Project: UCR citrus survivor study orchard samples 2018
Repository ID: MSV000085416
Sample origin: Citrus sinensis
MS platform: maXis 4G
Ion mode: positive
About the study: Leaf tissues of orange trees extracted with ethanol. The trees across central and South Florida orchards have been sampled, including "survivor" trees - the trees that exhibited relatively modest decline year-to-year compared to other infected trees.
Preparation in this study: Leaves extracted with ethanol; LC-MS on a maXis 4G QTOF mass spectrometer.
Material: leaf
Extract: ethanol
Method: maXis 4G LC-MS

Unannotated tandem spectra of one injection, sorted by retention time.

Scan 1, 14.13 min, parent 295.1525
90.978 = 251
158.965 = 165
179.068 = 214
181.080 = 251
207.100 = 136
218.034 = 162
226.953 = 228
237.109 = 180
293.136 = 405
295.152 = 999

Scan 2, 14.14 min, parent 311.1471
90.976 = 196
95.092 = 232
121.063 = 200
179.094 = 192
237.114 = 272
247.056 = 196
251.084 = 332
251.126 = 368
309.130 = 711
311.149 = 999

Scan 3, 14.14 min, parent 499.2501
209.080 = 367
211.094 = 238
219.097 = 238
237.109 = 455
259.100 = 274
367.176 = 262
496.255 = 242
497.230 = 479
497.279 = 516
499.252 = 999

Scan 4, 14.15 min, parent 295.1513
90.973 = 108
123.046 = 116
158.962 = 302
179.067 = 184
195.101 = 108
226.953 = 223
235.093 = 129
235.132 = 145
237.110 = 999
295.151 = 786

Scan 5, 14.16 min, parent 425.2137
181.083 = 232
197.085 = 220
223.095 = 222
237.115 = 217
251.090 = 202
295.110 = 182
423.201 = 482
423.233 = 462
423.277 = 182
425.215 = 999

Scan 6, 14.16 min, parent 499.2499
123.042 = 673
151.072 = 226
193.084 = 274
195.099 = 334
237.112 = 326
253.103 = 362
309.162 = 226
369.195 = 254
497.243 = 818
499.254 = 999

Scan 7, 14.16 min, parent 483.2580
138.065 = 281
194.088 = 322
195.098 = 298
205.084 = 269
237.111 = 314
251.129 = 265
345.240 = 334
481.241 = 799
481.271 = 681
483.260 = 999

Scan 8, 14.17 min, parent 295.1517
90.976 = 242
123.043 = 223
158.964 = 129
160.034 = 102
179.068 = 165
195.101 = 132
237.106 = 243
293.138 = 135
293.171 = 236
295.153 = 999

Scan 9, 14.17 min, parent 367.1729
123.041 = 659
181.081 = 332
209.082 = 328
237.109 = 605
293.132 = 281
365.131 = 332
365.159 = 343
365.200 = 632
365.232 = 367
367.170 = 999

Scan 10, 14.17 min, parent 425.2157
123.041 = 357
137.056 = 196
177.088 = 263
197.079 = 260
235.133 = 196
237.108 = 350
295.152 = 270
423.199 = 687
423.269 = 244
425.214 = 999

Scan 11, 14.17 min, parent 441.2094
123.041 = 422
163.074 = 298
209.083 = 184
237.114 = 336
251.131 = 222
281.146 = 193
295.119 = 276
311.145 = 422
439.208 = 574
441.211 = 999

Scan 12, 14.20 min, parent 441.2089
123.042 = 310
183.066 = 205
237.107 = 512
251.124 = 460
255.118 = 264
306.897 = 254
379.204 = 224
439.186 = 411
439.229 = 392
441.210 = 999

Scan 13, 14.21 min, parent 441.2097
137.058 = 361
179.069 = 319
193.080 = 255
197.072 = 293
209.080 = 268
295.148 = 242
311.145 = 316
439.193 = 483
439.225 = 706
441.213 = 999

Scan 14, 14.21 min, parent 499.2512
101.069 = 262
123.042 = 270
137.055 = 192
164.089 = 209
179.106 = 183
226.969 = 196
227.096 = 244
251.125 = 188
497.237 = 584
499.248 = 999

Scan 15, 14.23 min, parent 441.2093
123.041 = 999
137.056 = 297
197.076 = 361
235.130 = 399
237.105 = 269
251.096 = 239
251.125 = 379
311.145 = 324
439.227 = 866
441.206 = 862

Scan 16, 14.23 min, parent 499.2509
123.042 = 483
163.074 = 205
181.083 = 223
237.105 = 226
267.118 = 241
286.078 = 177
496.239 = 208
496.273 = 180
497.235 = 675
499.246 = 999

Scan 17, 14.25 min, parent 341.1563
121.104 = 183
123.041 = 195
127.131 = 176
177.089 = 206
223.098 = 172
295.154 = 191
339.143 = 542
339.171 = 636
339.345 = 243
341.159 = 999

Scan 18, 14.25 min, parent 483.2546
123.042 = 379
136.049 = 292
137.056 = 316
195.100 = 400
197.083 = 217
251.094 = 251
267.121 = 233
481.203 = 447
481.238 = 999
483.255 = 803

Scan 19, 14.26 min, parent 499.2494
123.040 = 532
165.054 = 193
179.103 = 210
195.102 = 248
197.075 = 287
209.083 = 193
223.089 = 184
249.148 = 251
497.235 = 999
499.245 = 593

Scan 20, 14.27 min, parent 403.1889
80.948 = 339
164.080 = 381
181.083 = 381
201.161 = 333
271.067 = 381
335.123 = 999
362.244 = 571
401.195 = 381
401.283 = 446
401.306 = 446

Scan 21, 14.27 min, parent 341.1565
80.947 = 237
108.051 = 180
123.042 = 295
137.056 = 383
183.063 = 207
213.111 = 250
243.172 = 176
295.163 = 183
339.140 = 274
341.157 = 999

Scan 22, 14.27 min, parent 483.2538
123.041 = 506
137.057 = 929
177.088 = 608
209.074 = 627
221.114 = 442
251.086 = 410
440.316 = 416
481.200 = 500
481.239 = 999
481.275 = 621

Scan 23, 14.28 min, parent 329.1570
137.057 = 96
184.082 = 97
239.070 = 159
241.050 = 239
255.117 = 186
271.096 = 147
285.109 = 108
297.110 = 205
327.159 = 999
329.157 = 576

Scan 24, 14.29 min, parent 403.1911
80.948 = 516
137.059 = 537
155.066 = 252
197.070 = 326
334.120 = 281
335.124 = 293
361.233 = 343
401.173 = 512
401.224 = 305
403.195 = 999

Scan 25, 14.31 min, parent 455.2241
123.040 = 416
163.071 = 212
165.056 = 194
179.066 = 198
193.079 = 225
209.081 = 215
223.116 = 239
453.164 = 343
453.225 = 350
455.224 = 999

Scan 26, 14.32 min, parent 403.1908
125.048 = 246
271.114 = 265
334.115 = 219
335.124 = 535
336.150 = 265
341.141 = 211
401.175 = 464
401.218 = 250
401.253 = 258
403.190 = 999

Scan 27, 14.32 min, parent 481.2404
123.038 = 231
209.082 = 275
237.116 = 251
251.068 = 999
252.067 = 238
269.080 = 309
295.154 = 251
479.223 = 703
479.275 = 251
481.242 = 486

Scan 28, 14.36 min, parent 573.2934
125.056 = 597
183.120 = 298
243.173 = 545
261.184 = 208
345.177 = 221
345.240 = 999
346.244 = 277
349.138 = 337
571.294 = 510
571.497 = 264

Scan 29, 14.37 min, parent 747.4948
148.997 = 824
465.247 = 214
467.257 = 299
468.260 = 179
600.506 = 173
621.482 = 155
744.471 = 222
745.466 = 490
745.580 = 193
747.500 = 999

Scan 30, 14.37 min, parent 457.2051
123.043 = 890
137.058 = 999
253.111 = 259
269.134 = 492
281.139 = 255
295.151 = 338
329.156 = 199
455.179 = 349
455.221 = 323
457.212 = 642

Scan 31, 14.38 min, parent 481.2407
163.072 = 200
177.083 = 310
181.084 = 464
218.926 = 255
226.952 = 237
237.116 = 258
251.069 = 728
253.103 = 218
479.229 = 461
481.245 = 999

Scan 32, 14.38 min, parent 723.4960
148.996 = 214
267.127 = 71
573.500 = 66
597.483 = 76
599.517 = 149
600.510 = 113
685.435 = 999
686.449 = 233
721.483 = 318
723.499 = 526

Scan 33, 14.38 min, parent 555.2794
179.068 = 359
251.118 = 402
295.102 = 276
338.099 = 378
367.172 = 286
421.111 = 320
552.643 = 451
553.226 = 422
553.288 = 926
555.285 = 999

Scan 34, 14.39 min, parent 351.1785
90.979 = 108
163.076 = 97
179.106 = 119
237.111 = 165
269.096 = 94
277.184 = 127
293.138 = 160
349.142 = 999
349.234 = 112
351.180 = 753

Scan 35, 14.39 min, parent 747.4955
148.999 = 858
467.264 = 180
490.249 = 173
621.483 = 171
639.485 = 139
743.450 = 127
744.463 = 246
745.423 = 175
745.480 = 853
747.488 = 999

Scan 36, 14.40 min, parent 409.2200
80.950 = 217
90.976 = 261
95.048 = 250
123.039 = 253
179.072 = 286
181.082 = 268
253.106 = 373
407.202 = 898
407.270 = 304
409.221 = 999

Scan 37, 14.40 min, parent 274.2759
88.076 = 109
146.996 = 62
193.977 = 62
202.088 = 363
209.075 = 77
255.108 = 92
256.132 = 253
256.259 = 90
257.135 = 84
274.278 = 999

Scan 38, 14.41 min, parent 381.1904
137.059 = 227
162.003 = 139
193.088 = 148
197.076 = 242
208.074 = 154
253.102 = 157
313.147 = 959
379.178 = 693
379.261 = 157
381.188 = 999

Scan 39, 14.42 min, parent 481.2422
123.042 = 145
235.130 = 136
243.178 = 121
251.069 = 999
252.075 = 222
269.080 = 322
293.128 = 105
479.268 = 268
479.332 = 194
481.242 = 546

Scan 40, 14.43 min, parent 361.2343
83.053 = 152
90.977 = 325
131.971 = 169
158.966 = 312
181.080 = 164
226.954 = 485
259.168 = 999
359.031 = 218
359.171 = 317
359.374 = 267

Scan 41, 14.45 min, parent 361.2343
90.977 = 211
100.079 = 152
145.103 = 156
158.965 = 292
226.951 = 509
227.085 = 169
259.171 = 470
260.169 = 159
295.115 = 152
361.238 = 999

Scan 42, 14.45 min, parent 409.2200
121.032 = 179
177.096 = 341
195.098 = 203
223.091 = 182
267.117 = 203
295.147 = 240
407.205 = 375
407.244 = 503
407.351 = 219
409.219 = 999

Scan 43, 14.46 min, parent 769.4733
124.938 = 45
170.979 = 87
211.012 = 54
257.043 = 46
325.215 = 172
381.192 = 48
467.259 = 50
489.234 = 161
767.463 = 50
769.477 = 999

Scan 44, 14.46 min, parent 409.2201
123.079 = 187
148.053 = 191
159.039 = 171
165.050 = 171
185.061 = 171
321.163 = 215
335.180 = 223
347.187 = 279
407.196 = 287
409.221 = 999

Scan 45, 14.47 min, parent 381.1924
123.042 = 313
160.034 = 160
179.065 = 179
209.080 = 215
313.149 = 449
314.146 = 167
379.174 = 440
379.214 = 342
379.285 = 280
381.188 = 999

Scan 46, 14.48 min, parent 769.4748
148.998 = 98
170.977 = 69
223.093 = 52
279.157 = 45
325.212 = 211
439.215 = 57
467.258 = 98
469.257 = 83
489.234 = 131
769.475 = 999

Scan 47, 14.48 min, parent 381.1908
90.980 = 241
123.039 = 206
137.064 = 196
181.088 = 189
209.079 = 346
263.176 = 192
313.144 = 999
379.170 = 388
379.258 = 245
381.187 = 908

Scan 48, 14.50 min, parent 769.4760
132.991 = 67
170.980 = 93
211.015 = 46
325.214 = 57
467.258 = 79
489.238 = 181
625.519 = 56
767.546 = 41
767.714 = 53
769.477 = 999

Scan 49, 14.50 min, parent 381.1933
123.041 = 327
137.055 = 354
165.022 = 322
209.079 = 479
257.077 = 460
271.103 = 603
313.143 = 999
314.142 = 378
379.176 = 322
381.197 = 865

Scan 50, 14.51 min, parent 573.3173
81.031 = 389
125.058 = 515
175.031 = 181
197.079 = 190
203.179 = 282
343.237 = 172
345.243 = 999
346.239 = 331
349.136 = 371
571.255 = 196

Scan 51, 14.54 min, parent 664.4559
223.092 = 41
226.956 = 58
243.171 = 49
345.241 = 145
362.926 = 65
396.220 = 163
420.216 = 40
440.216 = 45
662.368 = 52
664.456 = 999

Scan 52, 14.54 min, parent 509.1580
105.109 = 248
221.113 = 243
226.951 = 235
251.066 = 525
265.085 = 999
281.077 = 960
299.095 = 534
507.181 = 864
507.271 = 308
507.328 = 465

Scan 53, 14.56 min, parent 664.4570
200.951 = 47
226.952 = 60
345.241 = 137
346.242 = 45
379.190 = 34
396.213 = 133
397.218 = 55
438.231 = 100
620.415 = 53
664.456 = 999

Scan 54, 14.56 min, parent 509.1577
90.977 = 375
226.952 = 539
251.065 = 410
265.083 = 999
266.087 = 437
281.076 = 890
282.079 = 363
299.086 = 332
507.174 = 414
507.237 = 351

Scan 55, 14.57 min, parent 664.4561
158.967 = 30
184.890 = 24
226.954 = 64
243.169 = 47
345.241 = 43
396.219 = 80
397.222 = 29
438.226 = 59
662.435 = 38
664.457 = 999

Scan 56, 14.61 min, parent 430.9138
90.976 = 301
128.069 = 156
158.964 = 760
223.099 = 166
225.146 = 173
226.951 = 999
294.937 = 187
365.101 = 211
428.257 = 211
428.364 = 194

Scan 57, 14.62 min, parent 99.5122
78.999 = 90
79.998 = 183
83.996 = 94
88.004 = 840
89.010 = 78
90.945 = 70
93.001 = 78
96.012 = 78
97.010 = 999
98.006 = 86

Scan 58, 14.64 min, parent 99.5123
76.932 = 57
78.002 = 33
79.000 = 260
79.997 = 80
88.005 = 759
89.002 = 310
96.004 = 31
97.010 = 999
98.006 = 414

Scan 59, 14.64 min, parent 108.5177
77.998 = 260
81.936 = 71
87.004 = 999
88.003 = 148
96.008 = 719
97.010 = 383
97.070 = 82
98.014 = 205
105.952 = 64
106.018 = 159

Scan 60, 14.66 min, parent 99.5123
76.934 = 41
79.000 = 236
79.995 = 46
83.998 = 47
87.003 = 159
88.005 = 899
89.002 = 114
96.011 = 73
97.010 = 999
98.007 = 439

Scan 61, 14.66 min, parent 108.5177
77.999 = 173
82.996 = 55
86.004 = 98
87.004 = 999
88.004 = 107
95.012 = 65
96.009 = 583
97.009 = 58
98.016 = 142
105.015 = 104

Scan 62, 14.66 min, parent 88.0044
77.001 = 210
77.998 = 999
81.935 = 243
82.996 = 789
85.008 = 361
86.007 = 563
88.001 = 353

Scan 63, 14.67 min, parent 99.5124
78.999 = 255
83.996 = 231
87.004 = 707
88.005 = 629
88.022 = 123
89.001 = 151
92.954 = 92
96.008 = 337
97.010 = 999
98.008 = 573

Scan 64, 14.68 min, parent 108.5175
77.999 = 162
82.996 = 34
86.007 = 70
87.004 = 999
95.011 = 66
96.009 = 554
98.014 = 38
105.015 = 32

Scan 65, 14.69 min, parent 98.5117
77.000 = 34
77.998 = 433
87.003 = 995
88.004 = 185
92.004 = 31
95.009 = 30
96.009 = 999
97.010 = 192

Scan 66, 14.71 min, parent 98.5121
77.998 = 256
82.996 = 73
87.004 = 999
88.005 = 33
96.009 = 940
97.009 = 39

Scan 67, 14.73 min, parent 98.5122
77.999 = 164
78.999 = 41
87.004 = 999
88.005 = 89
96.009 = 799
97.010 = 155

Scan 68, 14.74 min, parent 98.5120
77.998 = 149
82.997 = 75
87.004 = 999
88.005 = 73
95.013 = 52
96.009 = 663
97.009 = 91

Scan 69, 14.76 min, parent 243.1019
131.049 = 422
159.043 = 89
173.060 = 152
175.040 = 95
187.039 = 64
189.055 = 700
190.059 = 69
201.055 = 204
211.077 = 96
243.103 = 999

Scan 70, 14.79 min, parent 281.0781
84.959 = 102
155.084 = 66
159.964 = 97
207.029 = 65
218.871 = 83
229.081 = 85
257.897 = 97
259.895 = 126
263.286 = 92
281.081 = 999

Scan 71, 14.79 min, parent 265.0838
141.024 = 245
141.069 = 189
159.032 = 457
195.055 = 200
200.051 = 362
213.059 = 153
218.066 = 383
219.082 = 186
229.090 = 147
265.087 = 999

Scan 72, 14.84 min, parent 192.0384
128.950 = 999
146.963 = 749
149.951 = 361
160.021 = 375
169.022 = 356
172.026 = 842
178.056 = 435
181.028 = 458
185.061 = 888
192.039 = 412

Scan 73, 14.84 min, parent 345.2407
81.031 = 481
107.083 = 139
125.059 = 468
133.102 = 176
143.067 = 117
147.116 = 142
213.054 = 999
214.062 = 218
228.085 = 131
243.174 = 936

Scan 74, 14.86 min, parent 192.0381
115.053 = 329
128.952 = 999
131.051 = 412
146.963 = 500
160.016 = 314
172.028 = 522
181.033 = 469
189.053 = 307
190.033 = 303
192.040 = 723

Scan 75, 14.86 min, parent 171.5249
84.963 = 519
88.950 = 711
108.959 = 461
112.952 = 557
130.009 = 500
131.930 = 672
150.013 = 999
151.012 = 512
160.016 = 871
161.038 = 474

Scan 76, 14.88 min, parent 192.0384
128.952 = 999
146.962 = 680
147.049 = 215
160.016 = 354
167.954 = 235
168.028 = 324
170.982 = 202
175.043 = 286
185.059 = 627
192.041 = 258

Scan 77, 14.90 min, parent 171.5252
113.962 = 413
118.980 = 250
129.981 = 241
131.933 = 211
132.003 = 999
137.968 = 456
143.031 = 211
148.975 = 667
150.011 = 508
161.033 = 469

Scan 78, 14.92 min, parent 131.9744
85.949 = 432
86.097 = 871
88.013 = 776
92.014 = 364
104.008 = 533
113.965 = 911
116.969 = 425
118.984 = 554
121.967 = 331
122.020 = 999

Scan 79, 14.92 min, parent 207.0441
84.958 = 500
125.986 = 533
162.005 = 379
168.014 = 274
171.003 = 236
172.029 = 280
185.985 = 230
186.062 = 230
200.050 = 225
207.047 = 999

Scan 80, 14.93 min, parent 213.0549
125.987 = 85
128.062 = 97
128.950 = 59
143.997 = 72
146.966 = 58
185.060 = 294
186.063 = 59
189.052 = 57
200.052 = 161
213.056 = 999

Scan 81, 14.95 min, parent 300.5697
159.043 = 150
175.038 = 340
182.074 = 137
185.058 = 247
213.055 = 999
228.079 = 334
229.083 = 165
231.101 = 235
275.058 = 142
281.060 = 231

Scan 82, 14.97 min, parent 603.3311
213.054 = 219
228.078 = 105
229.085 = 80
243.172 = 160
281.080 = 84
345.241 = 999
346.243 = 215
349.144 = 166
374.007 = 81
491.147 = 56

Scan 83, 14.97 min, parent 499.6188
189.057 = 221
213.054 = 266
229.086 = 536
230.095 = 134
243.068 = 188
243.101 = 151
259.096 = 999
301.014 = 156
385.090 = 464
394.100 = 307

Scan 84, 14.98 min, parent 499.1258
213.055 = 310
229.087 = 595
243.063 = 417
243.102 = 259
259.098 = 999
260.098 = 215
267.097 = 201
385.093 = 539
386.115 = 145
394.100 = 500

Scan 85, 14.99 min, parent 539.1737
84.962 = 34
185.062 = 42
203.180 = 54
281.078 = 999
282.084 = 181
299.091 = 170
386.103 = 51
403.078 = 40
419.120 = 32

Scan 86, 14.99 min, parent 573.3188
125.058 = 65
213.056 = 77
243.173 = 137
244.175 = 48
345.241 = 999
346.245 = 200
347.023 = 43
349.141 = 201
361.034 = 45
364.024 = 42

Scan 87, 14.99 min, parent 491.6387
213.056 = 185
229.085 = 147
245.115 = 80
251.067 = 152
265.084 = 999
266.087 = 172
267.099 = 157
377.102 = 77
378.098 = 92
386.099 = 93

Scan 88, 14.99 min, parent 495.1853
213.056 = 112
229.086 = 51
251.068 = 226
252.073 = 52
265.084 = 999
266.086 = 211
267.099 = 388
378.102 = 62
385.096 = 62
394.095 = 49

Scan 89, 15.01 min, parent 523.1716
213.059 = 74
243.066 = 120
265.084 = 999
266.089 = 109
267.099 = 284
281.079 = 403
282.085 = 59
299.093 = 70
347.021 = 61
380.112 = 57

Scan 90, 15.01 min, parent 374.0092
157.065 = 66
185.061 = 496
186.063 = 71
213.055 = 999
214.057 = 66
228.081 = 237
229.088 = 49
243.061 = 44
331.040 = 54
359.166 = 43
